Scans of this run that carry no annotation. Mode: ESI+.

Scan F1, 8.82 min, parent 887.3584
dominant (above 60% of base peak): [265.958 / 663.399 / 775.523 / 776.535]
major (25-60%): [158.962 / 207.138 / 217.030 / 217.106 / 225.111 / 304.980 / 312.168 / 337.053 / 441.138 / 514.301 / 553.265 / 622.289 / 645.246 / 645.391 / 664.398 / 815.564 / 854.649 / 885.630]

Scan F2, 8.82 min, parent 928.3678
dominant (above 60% of base peak): [287.092 / 305.098 / 323.111]
major (25-60%): [213.090 / 231.102 / 259.095 / 260.106 / 261.118 / 277.105 / 362.156 / 759.485 / 759.514 / 871.636]
minor (5-25%): [241.084 / 295.112 / 324.119 / 335.163 / 477.314 / 587.370 / 811.606 / 869.686 / 872.640]

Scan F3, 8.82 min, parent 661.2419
dominant (above 60% of base peak): [439.215 / 495.264]
major (25-60%): [130.096 / 130.158 / 162.068 / 179.119 / 181.119 / 231.141 / 240.959 / 253.877 / 349.189 / 371.142 / 383.137 / 447.284 / 496.270 / 551.324 / 601.456 / 628.401 / 658.501 / 659.342 / 659.424 / 659.526]

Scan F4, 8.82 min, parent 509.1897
dominant (above 60% of base peak): [128.925 / 129.987 / 246.815 / 334.337 / 371.159 / 441.301 / 470.229 / 507.338]
major (25-60%): [131.880 / 151.109 / 157.090 / 173.123 / 192.019 / 269.237 / 372.173 / 395.198 / 397.243 / 466.176 / 469.366 / 483.091 / 506.333 / 506.661]

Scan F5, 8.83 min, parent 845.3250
dominant (above 60% of base peak): [279.084]
major (25-60%): [189.091 / 207.101 / 233.080 / 235.095 / 280.090 / 297.095 / 561.335 / 673.466 / 733.479 / 785.588 / 786.591 / 843.647]
minor (5-25%): [205.085 / 251.089 / 449.211 / 562.337 / 618.387 / 621.359 / 675.466 / 734.499 / 842.638]

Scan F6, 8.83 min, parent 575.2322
dominant (above 60% of base peak): [463.300]
major (25-60%): [464.318]
minor (5-25%): [216.912 / 240.968 / 257.966 / 269.233 / 288.129 / 333.183 / 351.185 / 352.178 / 353.190 / 372.178 / 433.533 / 450.867 / 455.337 / 472.081 / 509.367 / 517.432 / 526.070 / 573.418 / 573.449 / 573.534]

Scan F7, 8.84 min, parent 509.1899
dominant (above 60% of base peak): [469.335 / 506.337 / 507.323]
major (25-60%): [128.140 / 129.989 / 172.116 / 226.945 / 227.137 / 258.228 / 295.151 / 326.057 / 329.181 / 372.128 / 381.342 / 414.352 / 423.337 / 435.354 / 441.225 / 444.303 / 470.279 / 473.470 / 507.059]

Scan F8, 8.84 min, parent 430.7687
dominant (above 60% of base peak): [158.963 / 311.289]
major (25-60%): [226.963 / 250.058 / 375.249]
minor (5-25%): [146.118 / 184.888 / 213.880 / 226.942 / 228.290 / 255.046 / 309.270 / 312.305 / 314.143 / 331.163 / 361.214 / 377.875 / 429.242]

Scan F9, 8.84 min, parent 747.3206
dominant (above 60% of base peak): [709.377]
major (25-60%): [710.379 / 745.553]
minor (5-25%): [447.151 / 521.224 / 521.307 / 633.434 / 634.436 / 634.442 / 635.442 / 653.323 / 693.346 / 694.355 / 695.340 / 711.376]
trace (below 5%): [297.065 / 387.199 / 401.194 / 409.172 / 523.331 / 631.437 / 654.326]

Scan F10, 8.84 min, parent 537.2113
dominant (above 60% of base peak): [283.264]
major (25-60%): [120.083 / 129.988 / 150.051 / 173.073 / 186.086 / 227.182 / 251.158 / 267.199 / 282.285 / 301.158 / 327.252 / 363.794 / 371.158 / 426.796 / 432.199 / 503.274 / 505.218 / 533.864 / 535.346 / 535.401 / 535.460]

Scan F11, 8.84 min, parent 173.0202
dominant (above 60% of base peak): [145.080]
major (25-60%): [115.057 / 117.058 / 129.067 / 131.031 / 142.057 / 155.071 / 156.085 / 157.085 / 158.104 / 159.083 / 159.099 / 160.100 / 161.119]
minor (5-25%): [116.063]

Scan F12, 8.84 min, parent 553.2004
dominant (above 60% of base peak): [497.276 / 550.628 / 551.619]
major (25-60%): [108.081 / 130.990 / 142.941 / 146.990 / 154.056 / 156.983 / 158.962 / 158.992 / 168.087 / 197.085 / 205.012 / 216.932 / 226.960 / 227.092 / 270.285 / 313.192 / 441.216 / 455.222 / 551.347]

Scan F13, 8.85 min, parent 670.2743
dominant (above 60% of base peak): [311.291 / 446.254 / 558.372]
major (25-60%): [129.917 / 137.866 / 158.966 / 187.106 / 283.264 / 284.267 / 312.298 / 330.189 / 334.117 / 428.230 / 559.374 / 667.126 / 668.381]
minor (5-25%): [134.999 / 226.981 / 300.978 / 418.958 / 537.572 / 560.366]

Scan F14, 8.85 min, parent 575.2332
dominant (above 60% of base peak): [463.298]
major (25-60%): [464.302]
minor (5-25%): [128.958 / 216.920 / 326.858 / 351.175 / 371.158 / 465.306 / 523.251 / 537.035 / 573.391]
trace (below 5%): [218.106 / 275.159 / 275.886 / 299.212 / 352.175 / 389.169 / 409.165 / 414.301 / 499.880 / 536.251 / 563.949]

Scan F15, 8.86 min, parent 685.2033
dominant (above 60% of base peak): [130.152 / 243.934 / 357.127 / 360.026 / 553.346]
major (25-60%): [162.935 / 221.076 / 226.950 / 239.086 / 299.332 / 304.172 / 334.240 / 342.017 / 464.143 / 509.367 / 529.094 / 546.452 / 571.184 / 598.916 / 629.425 / 676.430 / 683.560]

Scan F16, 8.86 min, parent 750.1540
dominant (above 60% of base peak): [709.374]
major (25-60%): [710.378 / 711.372]
minor (5-25%): [333.067 / 653.318 / 693.344 / 694.348 / 695.339 / 696.351 / 712.379 / 713.374 / 747.568 / 748.568]
trace (below 5%): [387.204 / 471.135 / 487.179 / 521.218 / 523.318 / 575.445 / 635.445 / 655.303 / 696.247]

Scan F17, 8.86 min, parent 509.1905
dominant (above 60% of base peak): [172.118 / 195.055 / 231.082 / 241.106 / 281.097 / 316.793 / 371.158 / 387.764 / 421.225 / 506.324]
major (25-60%): [186.879 / 243.215 / 264.064 / 302.214 / 343.177 / 369.119 / 441.240 / 444.851 / 481.283 / 495.564 / 505.315 / 507.325]

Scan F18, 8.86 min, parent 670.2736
dominant (above 60% of base peak): [158.965 / 283.262 / 311.293 / 446.248 / 558.378 / 559.376]
major (25-60%): [122.094 / 253.899 / 281.207 / 287.135 / 313.285 / 324.330 / 331.169 / 334.119 / 334.124 / 335.132 / 413.403 / 428.240 / 556.802 / 559.322 / 566.466 / 661.875]

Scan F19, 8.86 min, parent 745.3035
dominant (above 60% of base peak): [709.374]
minor (5-25%): [226.951 / 239.040 / 307.210 / 362.932 / 399.448 / 409.175 / 419.185 / 440.208 / 521.303 / 522.314 / 551.517 / 631.440 / 633.432 / 634.423 / 635.449 / 636.443 / 670.520 / 693.347 / 710.378 / 715.511 / 743.582]

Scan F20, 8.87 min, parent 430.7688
dominant (above 60% of base peak): [311.295]
major (25-60%): [127.110 / 138.050 / 156.986 / 158.962 / 226.048 / 226.947 / 292.744 / 310.281 / 311.175 / 312.293 / 385.166 / 429.162]
minor (5-25%): [130.034 / 144.099 / 309.275 / 357.082 / 359.199 / 427.346 / 427.708 / 429.257]
trace (below 5%): [197.926]

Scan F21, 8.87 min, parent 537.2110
dominant (above 60% of base peak): [132.989]
major (25-60%): [123.941 / 129.991 / 198.122 / 220.171 / 237.176 / 244.975 / 310.344 / 328.021 / 357.131 / 358.181 / 360.335 / 369.131 / 390.300 / 420.286 / 438.773 / 442.922 / 464.919 / 469.320 / 500.802 / 534.377 / 535.353]

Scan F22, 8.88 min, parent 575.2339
dominant (above 60% of base peak): [463.301]
major (25-60%): [464.301]
minor (5-25%): [351.175 / 352.174 / 371.162 / 465.308 / 573.433]
trace (below 5%): [107.970 / 158.961 / 180.025 / 226.876 / 229.108 / 254.290 / 269.200 / 333.172 / 343.949 / 370.249 / 410.282 / 466.308 / 483.483 / 488.229 / 502.136]

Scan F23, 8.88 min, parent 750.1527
dominant (above 60% of base peak): [709.378]
major (25-60%): [710.379 / 711.375 / 712.379]
minor (5-25%): [693.350 / 694.348 / 695.345 / 747.579 / 748.567]
trace (below 5%): [251.085 / 333.071 / 387.208 / 487.184 / 521.223 / 631.422 / 653.307 / 654.319 / 655.319 / 656.328 / 696.339 / 713.383 / 746.559]

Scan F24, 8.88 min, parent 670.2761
dominant (above 60% of base peak): [311.292 / 446.243 / 558.379]
major (25-60%): [226.951 / 283.266 / 334.123 / 447.257 / 559.388]
minor (5-25%): [122.100 / 129.987 / 147.055 / 174.937 / 242.810 / 265.957 / 266.955 / 290.983 / 307.351 / 353.269 / 539.659 / 560.364 / 666.789 / 668.429]

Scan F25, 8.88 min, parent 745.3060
dominant (above 60% of base peak): [709.375]
minor (5-25%): [333.065 / 387.203 / 391.168 / 409.183 / 410.180 / 521.310 / 522.302 / 628.130 / 633.425 / 634.431 / 635.443 / 653.297 / 693.340 / 710.387 / 743.565]
trace (below 5%): [129.985 / 132.986 / 205.094 / 263.067 / 285.940 / 743.517]

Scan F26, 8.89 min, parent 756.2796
dominant (above 60% of base peak): [711.375 / 712.380]
major (25-60%): [695.343 / 696.355 / 713.385]
minor (5-25%): [212.178 / 253.079 / 289.326 / 293.156 / 320.147 / 584.386 / 644.426 / 655.299 / 656.326 / 657.316 / 670.476 / 678.908 / 692.327 / 697.342 / 710.370 / 714.375 / 754.024]

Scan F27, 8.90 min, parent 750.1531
dominant (above 60% of base peak): [709.380 / 710.384]
major (25-60%): [711.379]
minor (5-25%): [693.349 / 694.347 / 695.351 / 712.379]
trace (below 5%): [315.058 / 333.066 / 387.206 / 487.181 / 489.175 / 521.216 / 631.426 / 653.320 / 654.325 / 655.316 / 696.347 / 713.389 / 746.567 / 747.569 / 748.567]

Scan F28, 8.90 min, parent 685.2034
dominant (above 60% of base peak): [129.990 / 130.160 / 199.015 / 233.915 / 242.938 / 327.062 / 534.228 / 662.955 / 683.438 / 683.447]
major (25-60%): [136.114 / 138.967 / 147.996 / 172.111 / 190.170 / 297.285 / 412.831 / 481.264 / 610.372 / 619.383 / 682.529 / 683.418]

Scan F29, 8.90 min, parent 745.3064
dominant (above 60% of base peak): [709.376]
minor (5-25%): [391.176 / 409.183 / 521.308 / 633.428 / 635.450 / 637.288 / 653.319 / 693.345]
trace (below 5%): [218.107 / 226.947 / 253.134 / 331.140 / 459.301 / 487.180 / 521.258 / 522.306 / 575.343 / 615.694 / 631.428 / 651.627 / 677.301]

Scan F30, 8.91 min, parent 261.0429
dominant (above 60% of base peak): [146.056 / 154.089 / 178.996 / 234.113 / 245.108 / 247.109]
major (25-60%): [133.080 / 175.082 / 204.136 / 218.142 / 231.108 / 232.110 / 233.197 / 248.130]

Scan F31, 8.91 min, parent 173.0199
dominant (above 60% of base peak): [159.099]
major (25-60%): [123.114 / 132.072 / 141.056 / 143.077 / 145.074 / 156.080 / 157.085 / 158.098 / 160.101 / 171.097]
minor (5-25%): [115.056]
trace (below 5%): [105.968]

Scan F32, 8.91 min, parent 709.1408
dominant (above 60% of base peak): [122.098 / 575.433 / 707.493]
major (25-60%): [261.138 / 283.265 / 301.210 / 309.288 / 311.293 / 331.145 / 336.075 / 430.171 / 439.166 / 440.156 / 472.160 / 475.340 / 482.282 / 495.265 / 508.181 / 555.336 / 705.013 / 705.491 / 705.536]

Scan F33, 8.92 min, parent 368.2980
dominant (above 60% of base peak): [280.162 / 283.265 / 324.328 / 325.164 / 325.315 / 366.301]
major (25-60%): [139.112 / 149.117 / 150.137 / 240.175 / 280.185 / 282.284 / 323.164 / 338.092]
minor (5-25%): [186.133 / 192.878 / 282.987]

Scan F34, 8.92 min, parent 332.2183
dominant (above 60% of base peak): [300.147 / 301.165]
major (25-60%): [135.083 / 152.141 / 176.084 / 185.111 / 214.128 / 240.243 / 240.266 / 241.262 / 244.102 / 275.154 / 304.303 / 315.111]
minor (5-25%): [140.095 / 174.138]

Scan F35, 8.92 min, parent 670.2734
dominant (above 60% of base peak): [283.263 / 311.294 / 334.124 / 446.253 / 558.374]
major (25-60%): [312.299 / 447.248 / 559.380]
minor (5-25%): [107.964 / 158.961 / 197.970 / 226.950 / 316.118 / 335.129 / 357.171 / 385.180 / 446.308 / 448.252 / 560.383 / 561.380 / 585.258 / 631.094]

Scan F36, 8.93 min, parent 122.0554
dominant (above 60% of base peak): [106.066 / 107.073]
major (25-60%): [108.075]
minor (5-25%): [120.073]
trace (below 5%): [106.112]

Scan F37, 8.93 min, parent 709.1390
dominant (above 60% of base peak): [226.954 / 575.417 / 705.503 / 707.426]
major (25-60%): [122.098 / 132.989 / 140.067 / 201.935 / 221.104 / 265.177 / 312.306 / 345.166 / 347.058 / 357.055 / 371.164 / 437.871 / 495.235 / 521.208 / 598.326 / 693.334 / 706.516 / 707.390]

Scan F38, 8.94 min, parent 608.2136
dominant (above 60% of base peak): [335.069 / 565.264]
major (25-60%): [230.948 / 237.099 / 252.884 / 283.263 / 289.120 / 317.050 / 334.071 / 532.271 / 537.401 / 605.419 / 606.400 / 606.411]
minor (5-25%): [100.083 / 198.978 / 255.232 / 266.992 / 273.067 / 301.031 / 474.273 / 569.373]

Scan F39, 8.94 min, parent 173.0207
dominant (above 60% of base peak): [159.087]
major (25-60%): [129.066 / 138.875 / 141.056 / 144.081 / 145.077 / 156.085 / 160.099 / 160.123]
minor (5-25%): [145.100 / 155.062 / 157.095]

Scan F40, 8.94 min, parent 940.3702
dominant (above 60% of base peak): [173.092 / 243.943 / 328.151 / 374.158 / 430.905 / 656.410 / 768.559 / 831.591 / 880.654]
major (25-60%): [207.135 / 217.104 / 245.142 / 267.102 / 284.168 / 379.123 / 385.200 / 533.976 / 544.295 / 586.347 / 835.832 / 859.497 / 881.664]

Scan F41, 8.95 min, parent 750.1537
dominant (above 60% of base peak): [709.382]
major (25-60%): [710.384 / 711.381]
minor (5-25%): [693.350 / 694.353 / 695.351 / 712.382]
trace (below 5%): [331.147 / 333.067 / 387.207 / 487.179 / 631.424 / 653.318 / 654.321 / 655.317 / 696.354 / 713.387]

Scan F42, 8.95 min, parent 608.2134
dominant (above 60% of base peak): [317.056 / 318.063 / 334.082 / 335.066 / 564.264 / 605.412]
major (25-60%): [158.961 / 267.005 / 282.094 / 282.281 / 299.023 / 301.024 / 315.059 / 319.037 / 333.069 / 336.061 / 371.163 / 537.401 / 565.272 / 566.269 / 595.827 / 606.401]

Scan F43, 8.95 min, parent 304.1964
dominant (above 60% of base peak): [212.241]
major (25-60%): [121.026 / 162.127 / 213.235 / 246.113 / 258.117 / 261.135 / 302.182 / 302.259]
minor (5-25%): [234.875 / 248.840 / 302.151]
trace (below 5%): [255.987]

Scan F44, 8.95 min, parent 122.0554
dominant (above 60% of base peak): [106.066 / 107.074]
minor (5-25%): [95.027 / 102.140 / 104.054 / 108.078 / 120.082]

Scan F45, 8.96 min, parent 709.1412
dominant (above 60% of base peak): [122.097]
major (25-60%): [175.958 / 226.953 / 309.275 / 693.375]
minor (5-25%): [108.077 / 119.128 / 123.097 / 125.117 / 128.035 / 298.973 / 323.054 / 371.164 / 374.049 / 392.319 / 434.285 / 440.212 / 475.306 / 496.283 / 653.326 / 671.361 / 707.508]

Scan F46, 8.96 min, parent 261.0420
dominant (above 60% of base peak): [133.092 / 218.087 / 232.074 / 243.093 / 248.124]
major (25-60%): [249.141]

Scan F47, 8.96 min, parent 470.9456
dominant (above 60% of base peak): [172.116]
major (25-60%): [116.053 / 129.025 / 129.991 / 173.074 / 197.978 / 226.191 / 226.961 / 287.148 / 319.188 / 469.395]
minor (5-25%): [117.058 / 173.119 / 182.886 / 184.889 / 189.017 / 235.062 / 286.036 / 312.299 / 329.162 / 455.233 / 469.314]

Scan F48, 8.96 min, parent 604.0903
dominant (above 60% of base peak): [315.055 / 563.264]
major (25-60%): [333.069 / 335.066 / 564.271 / 565.269]
minor (5-25%): [121.978 / 191.142 / 192.155 / 219.093 / 299.022 / 301.027 / 317.049 / 318.060 / 319.042 / 334.069 / 449.126 / 521.231 / 522.228 / 523.241 / 566.289 / 601.508]

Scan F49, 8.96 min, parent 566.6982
dominant (above 60% of base peak): [226.950 / 563.376]
major (25-60%): [158.965 / 165.047 / 171.056 / 181.055 / 211.209 / 224.977 / 228.956 / 270.981 / 281.292 / 288.171 / 335.084 / 359.859 / 497.402 / 524.827 / 564.377]
minor (5-25%): [307.942 / 499.973 / 506.353 / 563.859 / 564.428]

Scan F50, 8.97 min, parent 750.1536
dominant (above 60% of base peak): [709.381]
major (25-60%): [710.384 / 711.381]
minor (5-25%): [693.350 / 694.353 / 695.353 / 712.384]
trace (below 5%): [387.210 / 521.228 / 631.430 / 653.319 / 654.317 / 655.313 / 696.355 / 713.385]

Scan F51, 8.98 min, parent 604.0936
dominant (above 60% of base peak): [315.055 / 333.066 / 563.271]
major (25-60%): [226.949 / 299.027 / 334.067 / 565.266]
minor (5-25%): [97.908 / 158.961 / 237.105 / 277.268 / 301.030 / 317.044 / 318.064 / 335.066 / 431.192 / 505.210 / 523.213 / 564.276 / 566.269 / 601.415 / 602.413]

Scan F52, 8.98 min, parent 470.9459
dominant (above 60% of base peak): [116.053 / 172.113]
major (25-60%): [152.033 / 161.105 / 310.283]
minor (5-25%): [117.050 / 118.051 / 129.990 / 136.968 / 172.156 / 174.104 / 184.881 / 197.982 / 200.146 / 285.017 / 286.049 / 359.183 / 412.367 / 449.375 / 456.048 / 468.539 / 469.397]

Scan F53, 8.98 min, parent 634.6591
dominant (above 60% of base peak): [158.966 / 226.951]
major (25-60%): [474.329]
minor (5-25%): [106.953 / 122.094 / 135.116 / 189.940 / 223.993 / 244.255 / 283.259 / 309.288 / 329.232 / 340.696 / 342.192 / 420.228 / 471.249 / 563.410 / 598.411 / 598.901 / 631.449 / 632.447 / 632.490]

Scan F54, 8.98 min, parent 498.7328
dominant (above 60% of base peak): [158.963]
major (25-60%): [226.956 / 338.407]
minor (5-25%): [180.076 / 199.137 / 208.079 / 208.105 / 244.971 / 252.043 / 262.052 / 286.214 / 309.789 / 358.248 / 417.357 / 441.294 / 455.301 / 462.857 / 494.337]

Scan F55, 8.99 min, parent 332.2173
dominant (above 60% of base peak): [240.265]
major (25-60%): [211.125 / 225.153 / 330.187]
minor (5-25%): [213.134 / 233.928 / 287.148]

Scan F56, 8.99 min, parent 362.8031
dominant (above 60% of base peak): [111.058 / 158.964]
major (25-60%): [100.057 / 150.916 / 186.120 / 224.154 / 226.956 / 233.113 / 274.106 / 306.115 / 314.109 / 348.172 / 361.231]

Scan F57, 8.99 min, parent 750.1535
dominant (above 60% of base peak): [709.379]
major (25-60%): [710.383 / 711.379]
minor (5-25%): [693.346 / 694.352 / 695.348 / 712.379]
trace (below 5%): [333.068 / 521.224 / 631.420 / 653.317 / 654.323 / 655.315 / 696.349 / 713.380]

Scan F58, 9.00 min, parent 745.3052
dominant (above 60% of base peak): [709.378]
minor (5-25%): [633.431 / 693.345]
trace (below 5%): [333.067 / 387.204 / 521.302 / 653.315 / 710.382]

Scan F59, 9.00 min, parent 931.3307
dominant (above 60% of base peak): [259.096 / 277.103 / 287.094 / 305.098 / 928.679 / 929.684]
major (25-60%): [199.078 / 226.953 / 256.128 / 261.110 / 264.088 / 306.104 / 323.112 / 324.118 / 362.158 / 700.489 / 756.541 / 816.532 / 868.669 / 927.191]
minor (5-25%): [252.965 / 266.240]

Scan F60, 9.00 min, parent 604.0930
dominant (above 60% of base peak): [299.019 / 315.054 / 333.066 / 563.275 / 564.276]
major (25-60%): [158.962 / 175.113 / 212.976 / 219.091 / 269.331 / 316.060 / 317.054 / 331.141 / 334.073 / 335.067 / 548.234 / 564.353 / 565.266 / 566.280]
minor (5-25%): [177.131 / 237.110 / 570.369]

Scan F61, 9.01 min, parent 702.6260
dominant (above 60% of base peak): [226.951]
major (25-60%): [158.964]
minor (5-25%): [96.955 / 116.142 / 122.103 / 124.046 / 126.031 / 176.116 / 179.782 / 203.065 / 227.947 / 233.033 / 294.932 / 345.169 / 362.943 / 363.062 / 379.165 / 417.213 / 498.277 / 524.880 / 545.367 / 577.344]

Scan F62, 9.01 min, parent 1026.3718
dominant (above 60% of base peak): [158.967 / 226.952 / 326.176 / 351.106 / 354.172 / 400.172 / 418.191 / 914.596]
major (25-60%): [116.112 / 175.936 / 178.084 / 222.164 / 265.953 / 307.128 / 349.989 / 359.129 / 445.227 / 473.267 / 743.465 / 795.541 / 855.561 / 967.697]

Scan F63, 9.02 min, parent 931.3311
dominant (above 60% of base peak): [158.961 / 305.100 / 323.111 / 928.676 / 929.683]
major (25-60%): [109.085 / 139.072 / 226.949 / 249.113 / 259.094 / 260.108 / 277.102 / 278.099 / 282.097 / 288.096 / 322.881 / 325.121 / 587.352 / 646.407 / 647.372 / 673.473 / 699.471]

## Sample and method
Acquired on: maXis
Study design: Spectral library of NIH Natural Product Library compounds, each acquired as a single pure compound at 10 µM in methanol by LC-MS/MS. There is no biological comparison; the runs serve as reference spectra.
Method: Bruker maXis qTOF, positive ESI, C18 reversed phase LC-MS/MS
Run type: standard
Material: natural product library compound MLS001140583
Dataset: NIH Natural Products Library
